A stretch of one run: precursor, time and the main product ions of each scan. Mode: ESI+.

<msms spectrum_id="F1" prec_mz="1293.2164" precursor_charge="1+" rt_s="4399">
<masses>295.9051 403.7712 680.7808 682.8755 705.9689 708.9844 733.7167 738.6715 758.6632 856.9095 954.6521 1010.0338 1011.9785 1041.9358 1079.2633 1081.9154 1106.2544 1109.6056 1151.6669 1152.8033 1200.2202 1206.6638 1233.6205 1235.0894 1235.8701 1245.9875 1257.3728 1258.0890 1262.0131 1262.9041 1270.8386 1274.6080 1275.4521 1276.0729 1276.7302 1283.1814</masses>
<heights>21 19 23 23 21 95 27 18 23 30 33 79 16 47 24 37 65 29 28 31 21 39 30 19 56 38 19 17 29 17 60 55 100 54 16 16</heights>
</msms>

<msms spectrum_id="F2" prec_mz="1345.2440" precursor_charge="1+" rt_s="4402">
<masses>424.4803 499.2413 507.6855 551.0306 584.9097 604.6206 610.6393 739.4355 751.8252 756.8157 760.0465 835.9950 840.0897 855.3562 857.4801 918.4675 922.0999 983.7842 1033.2600 1035.9449 1040.4358 1046.6069 1103.2131 1104.5918 1120.5050 1191.6279 1197.9862 1284.9468 1285.8978 1286.5635 1289.9270 1300.7096 1307.7218 1327.8871 1328.8582 1329.6721</masses>
<heights>13 19 11 20 16 22 18 14 23 32 21 13 24 16 12 29 18 16 11 32 28 11 21 13 12 19 11 30 37 16 11 36 38 21 100 22</heights>
</msms>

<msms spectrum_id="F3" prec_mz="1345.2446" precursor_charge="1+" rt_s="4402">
<masses>387.8675 537.8455 546.5596 584.1228 588.6824 631.7883 646.9931 728.8341 735.0101 755.9502 756.9794 854.3121 868.6851 878.9659 971.3177 1024.6106 1031.0791 1053.9109 1065.4039 1075.4924 1125.5989 1185.3373 1254.5842 1261.9441 1269.7013 1271.1826 1278.5278 1283.6293 1289.2172 1298.8186 1305.3170 1308.5762 1309.8300 1313.4133 1326.9020 1327.7498</masses>
<heights>15 45 20 16 21 35 22 16 34 32 38 16 14 53 17 13 13 18 14 25 16 16 80 14 21 47 13 15 15 33 26 31 25 40 13 100</heights>
</msms>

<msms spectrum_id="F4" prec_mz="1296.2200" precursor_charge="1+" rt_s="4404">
<masses>548.5695 564.8650 709.1140 709.9832 734.8472 735.9238 737.0046 737.9452 748.1133 887.8857 902.2213 936.1541 1015.4557 1042.1377 1043.2428 1044.1749 1052.2931 1078.7933 1099.6493 1129.9115 1138.5908 1150.2477 1155.2592 1175.5782 1194.4972 1197.3243 1215.5061 1218.4163 1236.6724 1240.4583 1248.5146 1260.9241 1277.8524 1278.6462 1279.7689 1280.6787</masses>
<heights>39 44 55 37 100 93 24 52 30 25 27 29 48 72 40 62 44 32 50 26 33 39 29 41 39 37 31 36 26 65 36 49 33 97 29 42</heights>
</msms>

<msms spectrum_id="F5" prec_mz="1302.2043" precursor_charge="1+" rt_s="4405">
<masses>438.2880 490.4897 547.6554 586.8018 619.1050 637.0382 638.0187 639.0096 640.0724 665.0274 666.0448 666.9473 668.0013 699.8510 717.0585 728.8247 806.7019 857.1359 891.2096 912.1572 960.6372 971.2841 1031.5913 1035.1893 1046.9495 1134.3309 1197.6228 1202.0304 1203.0469 1252.1937 1260.9659 1268.1791 1280.3502 1284.7646 1285.6372 1286.7937</masses>
<heights>7 9 8 11 7 12 81 100 7 31 59 54 12 11 8 9 8 16 7 7 8 7 15 10 7 8 16 10 9 7 10 9 7 17 15 18</heights>
</msms>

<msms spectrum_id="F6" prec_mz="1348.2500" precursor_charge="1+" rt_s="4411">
<masses>493.3656 522.4091 565.4756 570.3344 577.9767 604.7661 608.7623 666.9750 735.0251 737.0702 761.7994 944.8766 956.1283 978.4148 981.0442 1013.7440 1082.0703 1087.6576 1096.4969 1150.5153 1164.6600 1207.3638 1218.6594 1232.5065 1235.5551 1244.7462 1250.4991 1273.9701 1290.6647 1314.0264 1314.7909 1329.6608 1330.7886 1331.7604 1332.7180 1339.9608</masses>
<heights>9 9 19 18 9 11 9 12 9 23 16 9 16 9 12 10 12 11 13 9 13 9 11 9 15 10 13 23 15 31 18 37 100 12 26 16</heights>
</msms>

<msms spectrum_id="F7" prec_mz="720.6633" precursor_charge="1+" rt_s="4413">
<masses>93.0136 114.9532 147.1162 157.0516 184.0732 277.7907 287.0125 291.2004 369.3521 386.9849 499.2855 515.6283 595.5113 665.7255 666.7431</masses>
<heights>5 6 9 7 100 6 6 6 31 7 6 8 7 11 11</heights>
</msms>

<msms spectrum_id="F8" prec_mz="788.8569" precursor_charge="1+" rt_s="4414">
<masses>184.1339 185.1046 361.4122 466.8120 552.7762 591.1477 603.8234 647.7405 662.8789 688.1616 689.1068 728.8284 729.8933 730.8521 743.1384 744.1246 744.7999 745.7561 752.8682 753.9792 758.9463 760.8549 770.9008 772.0994 772.9001</masses>
<heights>55 5 3 2 16 2 17 4 2 3 2 6 5 7 3 2 3 2 8 8 3 2 80 100 3</heights>
</msms>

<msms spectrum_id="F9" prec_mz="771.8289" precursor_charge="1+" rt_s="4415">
<masses>449.6908 474.7398 475.7199 477.7246 491.6622 501.8305 505.7678 519.7871 533.8142 547.8384 561.8463 575.8295 585.9702 589.8843 603.9624 617.9082 630.7523 631.9421 645.9939 656.0615 659.9039 669.9907 673.9521 687.9641 695.9421 697.9625 701.9846 711.9127 713.9625 715.1234 716.0564 728.1127 730.0847 736.0214 754.0118 754.9396</masses>
<heights>4 3 2 8 9 3 12 11 7 9 6 5 3 11 9 8 12 8 7 3 8 3 6 8 2 3 10 3 4 3 11 2 4 5 100 6</heights>
</msms>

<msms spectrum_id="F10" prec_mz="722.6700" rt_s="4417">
<masses>370.4435 371.4263 646.5116 661.9091 662.9803 663.9794 664.7478 704.2529 704.9678 705.8297</masses>
<heights>100 55 2 3 3 3 3 9 11 35</heights>
</msms>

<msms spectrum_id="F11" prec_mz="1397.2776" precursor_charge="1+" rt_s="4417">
<masses>536.1371 765.0612 766.9844 793.9941 796.0646 808.7743 819.2197 821.0920 822.1997 835.5544 849.1337 849.9440 1007.2982 1060.3257 1100.2050 1101.9114 1102.6531 1103.5497 1132.1577 1137.5743 1146.2849 1158.2850 1207.6180 1232.6603 1238.3683 1269.0226 1280.5836 1319.6538 1338.7006 1339.5402 1357.3187 1368.0870 1378.1571 1379.7462 1380.7883 1381.7301</masses>
<heights>18 20 35 46 34 25 100 45 18 20 20 39 24 21 21 34 20 21 21 17 21 31 20 22 31 28 25 19 23 19 31 28 29 53 72 77</heights>
</msms>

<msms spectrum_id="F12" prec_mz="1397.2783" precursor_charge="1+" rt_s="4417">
<masses>538.7604 663.3530 767.1588 787.0349 789.9618 791.0515 793.1595 794.1331 795.0261 821.1176 822.1102 822.8370 837.1239 848.9681 864.9247 977.9569 1018.9518 1026.0258 1033.6522 1043.3759 1099.7283 1144.2551 1145.2551 1174.4734 1194.6466 1281.8912 1307.8268 1315.9213 1337.4484 1338.3179 1356.7070 1367.0978 1367.9834 1369.7278 1378.8677 1379.7380</masses>
<heights>12 12 13 11 16 19 45 32 19 44 100 13 13 15 12 12 16 20 11 11 12 14 44 14 15 13 22 27 15 13 18 20 14 15 53 15</heights>
</msms>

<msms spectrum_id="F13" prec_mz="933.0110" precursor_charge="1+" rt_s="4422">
<masses>549.8586 577.6998 591.7922 603.8826 605.8195 606.6704 607.9258 619.8973 631.7924 632.9128 633.8028 645.8790 659.8351 661.8447 857.3076 858.2174 870.3107 872.1659 873.0846 873.9912 874.9290 877.1959 878.1111 880.1577 897.3594 898.2190 899.1886 914.5701 915.3463 916.2090 916.8385 917.5732 923.7964</masses>
<heights>2 10 3 2 7 2 2 3 8 3 9 2 6 2 4 5 5 2 5 5 5 3 3 18 6 67 3 19 61 100 4 3 2</heights>
</msms>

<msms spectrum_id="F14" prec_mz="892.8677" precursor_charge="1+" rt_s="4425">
<masses>93.0572 113.9314 128.8458 130.8672 145.0811 167.0873 173.0959 201.1272 202.1308 219.1374 232.2227 233.1877 308.7083 326.6864 436.2250 619.7441 664.7144</masses>
<heights>6 7 7 7 7 9 9 100 23 16 7 6 7 7 6 7 9</heights>
</msms>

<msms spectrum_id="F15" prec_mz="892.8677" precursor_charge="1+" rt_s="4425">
<masses>201.1982 219.1651 396.2981 414.4794 536.6649 565.7432 577.8076 579.8488 591.7333 592.7345 593.7991 594.8170 601.9014 605.8589 618.5457 619.7972 621.7557 633.6468 639.9964 761.9385 762.8679 795.0319 805.1172 808.8348 816.0432 817.0585 821.9862 833.0641 833.7946 834.8395 840.1029 857.1958 858.0187 874.2950 875.0605 876.1055</masses>
<heights>14 4 4 4 5 7 32 6 12 5 67 4 5 13 5 58 4 5 5 10 5 4 6 4 4 10 3 10 8 13 4 14 26 34 100 89</heights>
</msms>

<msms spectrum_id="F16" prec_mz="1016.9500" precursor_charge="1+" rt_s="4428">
<masses>577.7167 603.7484 604.7633 605.7458 606.6892 631.7834 632.8237 633.8325 659.8411 660.8379 661.8545 687.8948 688.9053 689.8760 690.9242 714.9438 715.9427 716.9208 717.8953 718.8475 743.9355 744.9801 745.9897 982.3984 999.4410 1000.2559</masses>
<heights>3 16 42 36 2 5 14 14 6 22 24 16 35 43 3 3 25 76 100 3 4 3 4 3 8 71</heights>
</msms>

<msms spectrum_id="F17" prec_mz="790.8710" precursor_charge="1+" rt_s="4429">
<masses>97.1012 111.1160 125.0475 133.9534 160.0672 184.0731 185.0773 272.2961 282.3150 286.3102 298.3145 300.3263 328.3575 338.3769 356.3893 534.5963 592.6755 605.5491 628.6130 740.0630 750.1978 772.8657 790.8723</masses>
<heights>1 1 1 1 1 28 3 1 1 2 1 7 1 1 4 5 15 1 1 1 1 3 100</heights>
</msms>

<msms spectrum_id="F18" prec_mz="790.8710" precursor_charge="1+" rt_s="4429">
<masses>184.1582 534.8259 535.7922 592.9019 605.7760 730.9432 747.3248 757.0424 773.0286 774.0481 774.8145</masses>
<heights>6 5 3 100 72 3 2 2 51 80 4</heights>
</msms>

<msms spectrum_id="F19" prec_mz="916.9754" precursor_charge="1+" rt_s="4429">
<masses>594.9725 595.9517 651.0529 844.3328 865.1594 882.2908 883.1951 899.4697 900.3311 901.2205</masses>
<heights>6 4 2 2 10 6 100 3 10 30</heights>
</msms>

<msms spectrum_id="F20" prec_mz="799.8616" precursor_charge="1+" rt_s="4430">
<masses>337.4150 351.4123 407.6584 463.6949 477.7069 491.7786 505.7632 519.7845 533.6505 547.7285 559.9482 561.7289 575.8851 589.7872 603.8607 613.8547 617.9716 631.8960 645.9940 655.9717 659.9056 667.2549 668.0386 668.9698 669.9744 673.9978 687.9315 697.9585 702.0427 715.9857 729.9990 740.3130 743.1689 744.1660 782.0564 782.9550</masses>
<heights>5 4 6 8 6 8 10 7 9 13 4 8 9 11 10 3 9 11 10 5 8 3 9 13 3 14 9 4 5 10 11 8 4 6 100 8</heights>
</msms>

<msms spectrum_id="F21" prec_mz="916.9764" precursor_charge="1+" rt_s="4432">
<masses>323.3672 594.8340 650.9348 843.2285 864.2184 882.1392 898.1835 899.3002 900.1998</masses>
<heights>4 9 5 3 12 100 2 14 29</heights>
</msms>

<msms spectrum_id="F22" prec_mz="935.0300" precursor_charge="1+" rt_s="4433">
<masses>899.2505 900.3317 917.2615 918.2644</masses>
<heights>11 12 100 8</heights>
</msms>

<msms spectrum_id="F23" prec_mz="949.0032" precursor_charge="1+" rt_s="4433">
<masses>549.6229 563.7354 592.9216 607.0248 623.9269 649.8379 663.8571 665.8082 675.9105 676.9871 677.9274 678.9319 703.8992 766.0051 816.1284 842.1539 861.2109 864.3040 866.0677 872.1687 878.2142 880.2378 884.2424 886.2445 888.8214 889.9448 891.1996 892.0667 896.2756 898.0596 900.1752 913.1805 914.1820 930.5989 931.2233 932.1849</masses>
<heights>12 6 67 5 6 18 4 5 17 5 39 10 9 5 5 7 7 11 6 6 13 6 24 10 11 18 9 4 20 8 9 9 37 21 100 30</heights>
</msms>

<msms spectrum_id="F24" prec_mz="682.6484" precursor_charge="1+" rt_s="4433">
<masses>106.9153 135.1733 184.0722 203.9579 264.2687 297.1103 320.7022 326.1063 388.7206 393.0977 597.2143 679.7109</masses>
<heights>70 55 100 65 74 55 63 54 51 57 63 62</heights>
</msms>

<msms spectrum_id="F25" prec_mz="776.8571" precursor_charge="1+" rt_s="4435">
<masses>97.1013 111.1173 125.1316 184.0732 244.2610 254.2826 268.3000 272.2947 282.3159 296.3307 300.3257 328.3586 356.3885 758.8453 776.8580</masses>
<heights>2 1 1 33 1 1 4 14 3 8 29 1 5 4 100</heights>
</msms>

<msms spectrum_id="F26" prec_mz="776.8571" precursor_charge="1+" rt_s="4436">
<masses>184.1067 184.9998 594.9865 718.9242 731.0682 758.4310 759.1863 760.0808</masses>
<heights>4 2 6 2 3 9 38 100</heights>
</msms>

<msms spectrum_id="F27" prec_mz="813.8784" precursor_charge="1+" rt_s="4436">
<masses>184.1638 407.6606 435.6728 449.7262 463.7389 477.7646 491.7671 505.7328 519.7668 533.9009 547.8610 561.8513 575.8677 589.8652 603.8816 617.9399 631.8987 646.0270 660.0250 670.0758 673.9772 687.9626 702.0808 712.0669 715.9915 730.0312 740.0707 744.1295 754.1049 754.9700 756.1721 758.0531 772.0717 778.1417 796.1146 797.0544</masses>
<heights>14 6 6 4 8 6 6 11 8 8 8 10 6 12 8 9 10 11 10 3 14 11 6 2 12 9 5 11 3 2 5 14 2 4 100 3</heights>
</msms>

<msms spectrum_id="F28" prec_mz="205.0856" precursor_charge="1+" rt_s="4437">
<masses>104.1147 121.1372 131.1631 149.0921 159.1806 163.0535 173.2067 187.1595 188.2021 188.9243 205.0865</masses>
<heights>9 5 8 100 4 22 2 21 14 2 10</heights>
</msms>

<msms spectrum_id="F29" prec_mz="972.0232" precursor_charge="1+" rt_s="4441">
<masses>95.0856 96.0462 97.1016 99.1173 120.8915 123.1168 133.8296 189.2356 199.7637 214.0779 224.9664 464.8089 481.1291 523.0303 553.6081 664.4811 818.1676 844.7540 880.9057 935.1304</masses>
<heights>100 48 88 53 66 77 52 46 63 62 55 54 64 55 52 59 59 56 60 63</heights>
</msms>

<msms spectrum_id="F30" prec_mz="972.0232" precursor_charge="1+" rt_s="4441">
<masses>603.8235 687.9353 688.9388 689.8622 714.1045 714.8855 715.8754 896.1396 898.2621 912.3423 915.1869 916.1685 936.2938 937.3943 938.3190 942.1415 953.2821 954.2550 955.2440</masses>
<heights>3 14 26 5 2 4 2 2 3 6 4 3 12 11 4 2 8 45 100</heights>
</msms>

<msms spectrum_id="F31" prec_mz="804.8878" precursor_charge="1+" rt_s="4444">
<masses>184.0732 272.2947 282.3160 296.3310 300.3259 328.3568 338.3771 356.3888 786.8790 804.8894</masses>
<heights>18 3 4 8 38 2 1 3 4 100</heights>
</msms>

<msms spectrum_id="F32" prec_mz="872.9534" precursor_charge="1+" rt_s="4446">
<masses>184.1786 536.7399 550.8837 575.8647 577.8300 578.8036 588.8054 592.8589 594.8461 603.8414 616.9681 618.9114 636.9581 687.8458 733.0894 747.1024 775.1531 789.1593 796.7997 799.2073 813.0333 814.1326 815.1381 816.1335 817.1216 823.2351 830.2375 831.2555 837.2090 838.2645 840.6470 841.3380 845.2000 854.1864 855.1882 856.1879</masses>
<heights>9 2 3 5 2 2 3 3 3 2 2 2 35 43 2 3 9 4 4 3 7 5 15 3 8 3 3 9 8 28 2 4 5 13 100 70</heights>
</msms>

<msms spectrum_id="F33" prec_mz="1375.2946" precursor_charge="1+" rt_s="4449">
<masses>505.4326 588.7006 735.1212 762.1006 765.1255 768.9911 771.0999 773.0330 788.3231 790.9418 814.1979 817.9620 952.6146 955.3400 961.0051 995.4633 1079.9219 1120.2291 1122.2668 1151.6965 1237.5460 1257.7385 1273.8221 1277.7524 1297.6125 1301.5554 1313.6201 1315.8610 1317.3269 1330.6588 1333.7113 1338.5552 1340.5591 1356.8622 1357.9425 1372.8427</masses>
<heights>7 7 7 10 12 18 5 10 7 13 7 8 5 5 7 12 7 6 11 6 13 9 7 6 5 6 7 18 6 12 9 6 8 23 100 5</heights>
</msms>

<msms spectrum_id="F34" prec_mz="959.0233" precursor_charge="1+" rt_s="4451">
<masses>659.8582 885.2599 899.0792 906.2451 923.4286 924.2537 925.2310 927.3329 940.2997 941.2664 942.2880</masses>
<heights>3 3 3 13 9 100 2 2 9 34 35</heights>
</msms>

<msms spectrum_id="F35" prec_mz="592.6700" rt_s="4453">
<masses>591.9841 592.8917</masses>
<heights>11 100</heights>
</msms>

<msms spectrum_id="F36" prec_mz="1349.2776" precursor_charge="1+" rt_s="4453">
<masses>567.8402 592.7499 603.5742 655.7583 662.5170 697.1837 700.1245 710.0378 737.7550 746.0545 763.0052 763.9565 803.0620 1078.3099 1094.5646 1109.5477 1116.6614 1129.3140 1163.6367 1180.5454 1202.7924 1218.1547 1219.7577 1261.8090 1283.2289 1289.8274 1290.8546 1292.5494 1303.7555 1305.1504 1306.3818 1315.6766 1331.3401 1332.0718 1332.8840 1333.9073</masses>
<heights>12 44 24 22 13 18 15 16 78 15 38 31 14 14 16 14 17 20 14 21 22 17 25 28 14 35 39 28 11 17 29 29 11 100 69 26</heights>
</msms>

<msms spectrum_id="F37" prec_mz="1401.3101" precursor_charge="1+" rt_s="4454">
<masses>534.1247 576.7822 604.0200 615.7340 681.1517 744.1265 771.7963 801.0527 823.2355 841.0275 854.4734 1013.7168 1028.7971 1033.4290 1035.3798 1126.4725 1128.3933 1158.8923 1173.1711 1193.4087 1282.2295 1287.4640 1329.5258 1338.7509 1341.9786 1344.0745 1355.9683 1357.8428 1359.1110 1363.4542 1365.0597 1366.0350 1382.9578 1383.8763 1384.8907 1385.9091</masses>
<heights>23 25 29 19 21 25 18 27 19 20 29 21 24 19 20 20 21 19 25 29 23 19 23 20 27 26 21 20 49 32 43 24 27 100 35 26</heights>
</msms>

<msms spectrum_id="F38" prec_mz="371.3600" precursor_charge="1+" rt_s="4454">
<masses>135.1459 147.1700 148.1510 162.2120 175.2025 176.2084 191.2371 203.2004 206.2654 215.2525 233.2806 244.3017 245.2719 287.3523 311.2620 329.1300</masses>
<heights>24 24 20 42 22 26 35 28 17 15 24 100 62 20 15 59</heights>
</msms>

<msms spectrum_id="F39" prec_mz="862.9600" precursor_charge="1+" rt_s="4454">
<masses>124.1120 184.0731 282.3153 296.3281 352.3928 353.3967 521.5842 534.5959 535.5995 548.6117 549.6155 550.6221 563.6288 564.6335 576.6458 577.6471 578.6574 590.6592 591.6641 592.6680 595.6577 604.6729 605.6780 606.6798 609.6689 618.6967 619.6924 647.7236 648.7380 718.7831 746.8103 760.8251 774.8467 843.9432 844.9469 862.9641</masses>
<heights>2 6 4 3 3 3 2 3 5 9 18 7 4 2 2 9 3 5 8 3 3 4 15 5 2 2 5 3 2 2 3 2 4 21 19 100</heights>
</msms>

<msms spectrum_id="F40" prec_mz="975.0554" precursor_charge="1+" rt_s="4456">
<masses>535.7790 591.8386 635.1660 647.7646 649.8972 651.1908 651.9625 674.0464 675.1899 675.8468 676.6223 677.9291 703.9974 830.5470 832.0938 899.3680 900.2008 912.5540 914.5286 915.3019 916.3536 917.2926 918.1721 919.2389 920.4504 922.3459 939.2417 940.3434 943.2676 945.3788 956.5404 957.2875 958.3083</masses>
<heights>2 3 2 3 8 3 20 3 5 56 2 15 14 2 2 3 4 3 6 5 2 4 2 4 3 16 8 76 2 2 10 34 100</heights>
</msms>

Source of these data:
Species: Homo sapiens
Mass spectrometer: LTQ Orbitrap Velos
Study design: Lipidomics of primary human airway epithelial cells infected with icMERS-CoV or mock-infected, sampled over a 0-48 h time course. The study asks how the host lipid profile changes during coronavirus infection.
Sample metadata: treatment: mock infection; material: primary human airway epithelial cells; time: 0 h; method: lipidomics LC-MS/MS positive mode, HSS T3 column, LTQ Orbitrap Velos
Study: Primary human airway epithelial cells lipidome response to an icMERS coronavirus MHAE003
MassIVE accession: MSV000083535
